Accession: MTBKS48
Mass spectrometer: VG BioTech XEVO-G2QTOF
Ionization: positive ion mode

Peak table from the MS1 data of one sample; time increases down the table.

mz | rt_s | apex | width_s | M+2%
256.965 | 113 | 4.7e2 | 1 | -
360.093 | 113 | 3.5e2 | 1 | -
173.143 | 113 | 4.8e2 | 1 | -
205.119 | 114 | 4.9e2 | 2 | -
269.160 | 114 | 4.6e2 | 1 | -
158.964 | 114 | 5.6e2 | 1 | -
245.075 | 114 | 4.2e2 | 2 | -
116.070 | 114 | 3.6e2 | 4 | -
213.125 | 114 | 4.9e2 | 2 | -
450.201 | 114 | 4.7e2 | 2 | -
269.163 | 114 | 3.8e2 | 1 | -
85.029 | 114 | 3.7e2 | 1 | -
210.062 | 114 | 4.8e2 | 2 | -
127.039 | 114 | 4.2e2 | 1 | -
410.055 | 114 | 3.3e2 | 2 | -
137.079 | 115 | 5.9e2 | 2 | -
380.042 | 115 | 3.6e2 | 1 | -
322.034 | 115 | 7.5e2 | 3 | -
406.206 | 115 | 4.7e2 | 2 | -
141.958 | 115 | 3.8e2 | 1 | -
470.108 | 115 | 7.1e2 | 1 | -
189.124 | 115 | 5.3e2 | 2 | -
221.091 | 115 | 5.0e2 | 2 | -
307.075 | 115 | 3.6e2 | 1 | -
145.049 | 115 | 4.5e2 | 2 | -
323.047 | 115 | 3.4e2 | 1 | -
127.038 | 115 | 4.9e2 | 1 | -
210.058 | 115 | 3.5e2 | 2 | -
122.068 | 116 | 5.8e2 | 2 | -
470.102 | 116 | 6.2e2 | 1 | -
380.039 | 116 | 6.2e2 | 1 | -
333.997 | 116 | 4.9e2 | 2 | -
175.087 | 116 | 3.6e2 | 2 | -
307.091 | 116 | 4.6e2 | 1 | -
229.155 | 116 | 3.8e2 | 1 | -
205.064 | 116 | 5.1e2 | 1 | -
154.992 | 116 | 3.5e2 | 1 | -
101.023 | 116 | 6.9e2 | 3 | -
154.989 | 116 | 3.9e2 | 1 | -
166.063 | 116 | 3.3e2 | 1 | -
130.967 | 116 | 4.5e2 | 1 | -
164.072 | 116 | 4.1e2 | 1 | -
260.200 | 116 | 4.5e2 | 1 | -
380.036 | 116 | 3.9e2 | 1 | -
128.949 | 117 | 3.6e2 | 1 | -
260.196 | 117 | 3.8e2 | 1 | -
165.053 | 118 | 3.3e2 | 1 | -
151.043 | 118 | 5.2e2 | 3 | -
129.101 | 118 | 3.7e2 | 2 | -
372.107 | 118 | 3.4e2 | 1 | -
186.956 | 118 | 4.6e2 | 2 | -
133.032 | 119 | 6.8e2 | 3 | -
182.985 | 119 | 5.3e2 | 1 | -
154.992 | 119 | 3.6e2 | 1 | -
286.093 | 119 | 5.6e2 | 1 | -
130.968 | 119 | 5.0e2 | 2 | -
128.951 | 119 | 4.1e2 | 4 | -
151.041 | 119 | 3.5e2 | 1 | -
182.982 | 119 | 5.1e2 | 1 | -
284.099 | 119 | 7.4e2 | 3 | -
137.063 | 120 | 6.7e2 | 2 | -
153.060 | 120 | 4.6e2 | 1 | -
160.080 | 120 | 6.4e2 | 1 | -
141.958 | 120 | 4.7e2 | 1 | -
425.029 | 120 | 4.2e2 | 1 | -
142.069 | 121 | 3.8e2 | 2 | -
583.166 | 121 | 4.3e2 | 1 | -
268.108 | 121 | 6.2e2 | 0 | -
241.153 | 121 | 3.8e2 | 1 | -
241.157 | 121 | 5.7e2 | 1 | -
147.048 | 121 | 4.3e2 | 4 | -
286.093 | 121 | 6.2e2 | 2 | -
241.151 | 122 | 4.7e2 | 2 | -
261.143 | 122 | 4.1e2 | 0 | -
176.041 | 123 | 4.0e2 | 1 | -
196.046 | 123 | 3.8e2 | 1 | -
215.138 | 123 | 3.8e2 | 1 | -
186.955 | 123 | 5.8e2 | 2 | -
268.107 | 123 | 4.5e2 | 1 | -
154.990 | 123 | 4.0e2 | 1 | -
141.962 | 123 | 3.7e2 | 2 | -
140.034 | 123 | 4.1e2 | 2 | -
195.072 | 124 | 4.9e2 | 1 | -
184.984 | 124 | 3.3e2 | 1 | -
182.987 | 124 | 5.1e2 | 2 | -
169.977 | 124 | 4.2e2 | 4 | -
254.165 | 124 | 3.6e2 | 1 | -
229.154 | 124 | 5.8e2 | 1 | -
241.159 | 124 | 4.8e2 | 1 | -
181.091 | 124 | 4.4e2 | 3 | -
229.158 | 125 | 4.8e2 | 2 | -
261.145 | 125 | 6.5e2 | 1 | -
182.983 | 125 | 5.7e2 | 2 | -
130.966 | 125 | 5.7e2 | 3 | -
254.163 | 125 | 9.1e2 | 3 | -
141.958 | 125 | 5.5e2 | 3 | -
342.150 | 125 | 4.7e2 | 2 | -
149.062 | 127 | 4.7e2 | 4 | -
203.079 | 127 | 5.5e2 | 2 | -
286.097 | 127 | 3.8e2 | 1 | -
